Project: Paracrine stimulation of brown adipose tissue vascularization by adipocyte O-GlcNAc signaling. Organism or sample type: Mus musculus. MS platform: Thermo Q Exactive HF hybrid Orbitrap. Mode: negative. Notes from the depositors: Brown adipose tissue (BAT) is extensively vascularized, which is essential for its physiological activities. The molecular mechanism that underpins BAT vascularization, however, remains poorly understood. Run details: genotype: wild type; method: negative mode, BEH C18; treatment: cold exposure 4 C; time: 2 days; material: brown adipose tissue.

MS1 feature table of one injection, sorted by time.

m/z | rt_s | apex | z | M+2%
434.2677 | 586 | 1.6e5 | 1 | -
413.1922 | 586 | 8.7e4 | - | -
431.2947 | 586 | 3.0e4 | - | -
481.1792 | 586 | 2.8e4 | - | -
658.3347 | 586 | 2.8e4 | - | -
586.2615 | 586 | 2.7e4 | - | -
550.3140 | 586 | 2.1e4 | - | -
609.4937 | 586 | 2.0e4 | - | -
187.1340 | 586 | 1.7e4 | - | -
134.8948 | 586 | 1.3e4 | - | -
552.3297 | 587 | 1.9e5 | 1 | -
338.2699 | 587 | 1.1e5 | - | -
535.3033 | 587 | 1.1e5 | - | -
378.3012 | 587 | 7.7e4 | - | -
382.2961 | 587 | 6.5e4 | - | -
233.1029 | 587 | 2.9e4 | - | -
145.0871 | 587 | 2.1e4 | - | -
572.2997 | 587 | 1.7e5 | 1 | -
676.3081 | 587 | 7.7e4 | 1 | -
135.0848 | 587 | 5.7e4 | - | -
664.3475 | 587 | 5.6e4 | - | -
530.3011 | 587 | 5.4e4 | - | -
506.2883 | 587 | 4.3e4 | - | -
362.1948 | 587 | 2.8e4 | - | -
359.2049 | 587 | 2.7e4 | - | -
562.2609 | 587 | 2.4e4 | - | -
744.2946 | 587 | 1.9e4 | - | -
144.0456 | 587 | 1.6e4 | - | -
135.0313 | 587 | 1.2e4 | - | -
464.2780 | 588 | 2.7e5 | 1 | -
498.3220 | 588 | 1.2e5 | 1 | -
681.2985 | 588 | 5.4e4 | 1 | -
622.3376 | 588 | 5.2e4 | - | -
507.3521 | 588 | 5.1e4 | - | -
423.2515 | 588 | 4.8e4 | - | -
559.3045 | 588 | 4.7e4 | - | -
157.0121 | 588 | 3.0e4 | - | -
458.2943 | 588 | 2.6e4 | - | -
90.0277 | 588 | 2.0e4 | - | -
598.2901 | 588 | 1.8e4 | - | -
